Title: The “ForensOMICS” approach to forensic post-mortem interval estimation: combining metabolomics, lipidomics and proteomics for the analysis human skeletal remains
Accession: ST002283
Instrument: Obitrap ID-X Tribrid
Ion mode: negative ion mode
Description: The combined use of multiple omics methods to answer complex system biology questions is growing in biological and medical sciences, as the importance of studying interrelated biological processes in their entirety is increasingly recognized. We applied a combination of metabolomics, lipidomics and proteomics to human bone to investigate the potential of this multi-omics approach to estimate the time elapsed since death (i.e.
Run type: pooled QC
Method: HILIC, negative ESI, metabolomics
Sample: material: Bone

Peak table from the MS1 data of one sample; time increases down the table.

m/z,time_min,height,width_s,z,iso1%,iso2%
684.337,0.45,5.1e4,5,-,-,-
726.384,0.45,4.8e4,8,-,-,-
417.285,1.44,7.1e4,7,-,-,-
438.287,1.44,5.3e4,8,-,-,-
625.448,1.44,5.3e4,6,-,-,-
675.387,1.44,5.0e4,34,-,-,-
570.337,1.44,4.8e4,7,1,28,-
380.271,1.45,6.7e4,11,-,-,-
377.242,1.45,4.8e4,7,-,-,-
511.174,1.46,8.3e4,8,1,49,-
600.373,1.46,4.8e4,7,1,37,-
658.397,1.47,2.6e5,7,1,54,20
616.350,1.47,2.2e5,7,1,45,21
368.081,1.47,2.0e5,9,-,-,-
403.286,1.47,1.8e5,7,1,26,-
421.297,1.47,1.5e5,8,1,28,-
691.534,1.47,1.4e5,6,1,55,18
421.278,1.47,5.9e4,6,1,28,-
377.299,1.47,5.3e4,7,-,-,-
406.268,1.47,4.7e4,7,-,-,-
416.282,1.48,2.3e5,8,-,-,-
569.334,1.48,9.8e4,7,-,-,-
405.302,1.48,9.7e4,7,1,25,-
527.287,1.48,5.3e4,5,1,36,-
422.111,1.48,4.7e4,7,-,-,-
420.321,1.49,5.0e4,9,-,-,-
684.337,1.52,2.3e5,2,1,41,-
612.298,1.52,2.2e5,2,1,35,-
637.321,1.52,1.2e5,2,1,45,-
370.074,1.52,1.1e5,3,-,-,-
487.305,1.52,9.6e4,4,1,31,-
579.160,1.52,9.5e4,2,-,-,-
473.289,1.52,7.2e4,2,-,-,-
601.320,1.52,6.7e4,4,1,31,-
595.274,1.52,6.1e4,4,-,-,-
490.098,1.52,6.0e4,4,-,-,-
523.235,1.52,4.8e4,2,-,-,-
537.114,1.52,4.8e4,2,-,-,-
473.253,1.53,2.5e5,4,1,23,-
632.201,1.53,4.9e4,6,-,-,-
370.242,1.54,4.7e4,7,-,-,-
384.933,1.56,1.3e5,4,-,-,-
362.939,1.56,6.2e4,3,-,-,-
439.282,1.57,4.8e4,8,-,-,-
377.095,1.58,1.2e5,8,-,-,-
1095.507,1.58,4.9e4,3,-,-,-
982.952,1.58,4.7e4,3,-,-,-
386.968,1.58,1.1e5,6,-,-,-
694.535,1.58,7.7e4,6,-,-,-
881.412,1.58,5.3e4,2,-,-,-
925.442,1.59,8.6e4,5,1,57,-
539.136,1.59,6.6e4,5,-,-,-
970.463,1.60,6.1e4,5,-,-,-
355.111,1.61,9.8e4,4,-,-,-
364.966,1.61,7.7e4,6,-,-,-
617.152,1.61,7.2e4,3,-,-,-
519.298,1.61,5.1e4,4,-,-,-
404.103,1.62,1.8e5,4,-,-,-
370.074,1.62,9.7e4,4,-,-,-
711.217,1.62,8.1e4,4,-,-,-
357.115,1.62,7.9e4,4,-,-,-
710.312,1.62,6.9e4,4,-,-,-
426.964,1.62,6.7e4,7,-,-,-
372.162,1.62,5.6e4,3,-,-,-
814.371,1.62,4.9e4,5,-,-,-
684.337,1.63,2.0e5,4,1,52,-
529.224,1.63,1.1e5,3,-,-,-
533.170,1.63,1.1e5,6,-,-,-
383.130,1.63,9.1e4,2,-,-,-
699.319,1.63,8.6e4,5,-,-,-
497.199,1.63,8.1e4,5,-,-,-
447.264,1.63,8.1e4,5,-,-,-
759.521,1.63,7.8e4,2,-,-,-
709.357,1.63,7.1e4,5,-,-,-
515.209,1.63,7.1e4,2,-,-,-
555.202,1.63,6.8e4,3,-,-,-
722.346,1.63,6.4e4,2,-,-,-
445.167,1.63,5.4e4,3,-,-,-
685.304,1.63,5.3e4,4,-,-,-
385.157,1.63,5.2e4,2,-,-,-
359.131,1.63,4.8e4,3,-,-,-
526.957,1.64,2.4e5,3,-,-,-
726.384,1.64,2.1e5,5,1,66,25
499.326,1.64,1.5e5,4,-,-,-
455.188,1.64,1.4e5,4,1,36,-
498.942,1.64,1.1e5,3,-,-,-
496.164,1.64,9.2e4,4,-,-,-
555.323,1.64,8.3e4,2,-,-,-
359.206,1.64,7.2e4,9,-,-,-
553.186,1.64,7.1e4,4,-,-,-
367.136,1.64,5.7e4,3,-,-,-
495.183,1.64,5.4e4,2,-,-,-
567.200,1.64,5.4e4,4,-,-,-
709.312,1.64,5.3e4,4,-,-,-
564.277,1.64,4.9e4,5,-,-,-
413.141,1.64,4.8e4,3,-,-,-
465.208,1.65,2.4e5,4,-,-,-
484.165,1.65,2.3e5,4,-,-,-
569.337,1.65,2.1e5,4,-,-,-
483.219,1.65,2.0e5,3,-,-,-
581.217,1.65,1.9e5,4,-,-,-
612.298,1.65,1.9e5,5,-,-,-
455.347,1.65,1.8e5,4,-,-,-
498.180,1.65,1.7e5,4,-,-,-
553.223,1.65,1.7e5,4,-,-,-
437.177,1.65,1.6e5,4,-,-,-
468.169,1.65,1.3e5,2,-,-,-
470.185,1.65,1.3e5,4,1,39,-
509.234,1.65,1.3e5,5,-,-,-
539.207,1.65,1.2e5,5,-,-,-
640.291,1.65,1.2e5,4,-,-,-
481.204,1.65,1.2e5,4,-,-,-
425.127,1.65,1.1e5,4,-,-,-
541.223,1.65,1.1e5,4,-,-,-
511.251,1.65,1.1e5,8,-,-,-
604.221,1.65,1.1e5,3,-,-,-
548.939,1.65,1.1e5,2,-,-,-
528.190,1.65,1.1e5,4,-,-,-
399.111,1.65,1.1e5,2,-,-,-
482.149,1.65,1.0e5,2,-,-,-
526.174,1.65,1.0e5,3,-,-,-
745.239,1.65,9.1e4,3,-,-,-
595.232,1.65,8.7e4,3,-,-,-
485.148,1.65,8.6e4,3,-,-,-
540.277,1.65,8.5e4,4,-,-,-
723.330,1.65,8.3e4,3,-,-,-
579.162,1.65,8.3e4,4,-,-,-
479.224,1.65,8.2e4,8,-,-,-
479.188,1.65,8.2e4,5,-,-,-
524.160,1.65,7.8e4,4,-,-,-
415.232,1.65,7.5e4,8,-,-,-
357.101,1.65,7.3e4,3,-,-,-
580.271,1.65,7.2e4,4,-,-,-
661.243,1.65,6.5e4,2,-,-,-
473.199,1.65,6.3e4,6,-,-,-
427.194,1.65,6.2e4,4,-,-,-
625.243,1.65,6.1e4,2,-,-,-
439.074,1.65,6.0e4,4,-,-,-
500.196,1.65,6.0e4,3,-,-,-
632.216,1.65,5.9e4,2,-,-,-
499.214,1.65,5.9e4,5,-,-,-
439.157,1.65,5.8e4,4,-,-,-
786.378,1.65,5.4e4,5,-,-,-
550.261,1.65,5.1e4,3,-,-,-
421.183,1.66,2.6e5,4,-,-,-
456.170,1.66,2.4e5,3,-,-,-
423.162,1.66,2.3e5,4,-,-,-
512.195,1.66,2.1e5,3,1,33,-
469.153,1.66,2.1e5,3,-,-,-
463.193,1.66,2.0e5,3,-,-,-
482.185,1.66,2.0e5,4,-,-,-
583.231,1.66,1.6e5,4,-,-,-
540.190,1.66,1.6e5,4,-,-,-
369.226,1.66,1.5e5,6,-,-,-
567.238,1.66,1.5e5,5,-,-,-
370.085,1.66,1.4e5,2,-,-,-
485.236,1.66,1.3e5,6,-,-,-
597.248,1.66,1.2e5,4,-,-,-
493.240,1.66,1.2e5,6,-,-,-
513.229,1.66,1.2e5,4,-,-,-
491.225,1.66,1.2e5,3,-,-,-
372.101,1.66,1.1e5,4,-,-,-
499.164,1.66,1.1e5,2,-,-,-
411.111,1.66,1.0e5,4,-,-,-
611.263,1.66,1.0e5,5,-,-,-
539.244,1.66,1.0e5,4,-,-,-
365.208,1.66,1.0e5,4,-,-,-
569.217,1.66,1.0e5,4,-,-,-
525.229,1.66,9.6e4,4,-,-,-
383.117,1.66,9.3e4,4,-,-,-
415.143,1.66,8.9e4,2,-,-,-
397.132,1.66,8.9e4,2,-,-,-
668.285,1.66,8.4e4,4,-,-,-
507.219,1.66,8.3e4,4,-,-,-
382.171,1.66,7.5e4,9,-,-,-
431.139,1.66,7.4e4,5,-,-,-
471.220,1.66,7.4e4,4,-,-,-
606.286,1.66,7.2e4,4,-,-,-
607.232,1.66,7.2e4,3,-,-,-
681.356,1.66,7.2e4,7,-,-,-
371.242,1.66,7.2e4,6,-,-,-
542.206,1.66,7.0e4,3,-,-,-
667.307,1.66,7.0e4,5,-,-,-
598.283,1.66,6.5e4,5,-,-,-
567.276,1.66,6.5e4,9,-,-,-
386.080,1.66,5.6e4,2,-,-,-
624.298,1.66,5.6e4,5,-,-,-
552.277,1.66,5.5e4,8,-,-,-
695.334,1.66,5.5e4,6,-,-,-
640.329,1.66,5.0e4,7,-,-,-
524.195,1.67,2.5e5,5,1,26,-
484.201,1.67,2.4e5,4,-,-,-
421.215,1.67,2.1e5,2,-,-,-
496.201,1.67,2.1e5,4,-,-,-
439.142,1.67,2.0e5,4,-,-,-
457.153,1.67,1.8e5,4,-,-,-
453.158,1.67,1.8e5,4,-,-,-
411.148,1.67,1.7e5,4,-,-,-
510.216,1.67,1.6e5,4,1,45,-
471.169,1.67,1.5e5,4,-,-,-
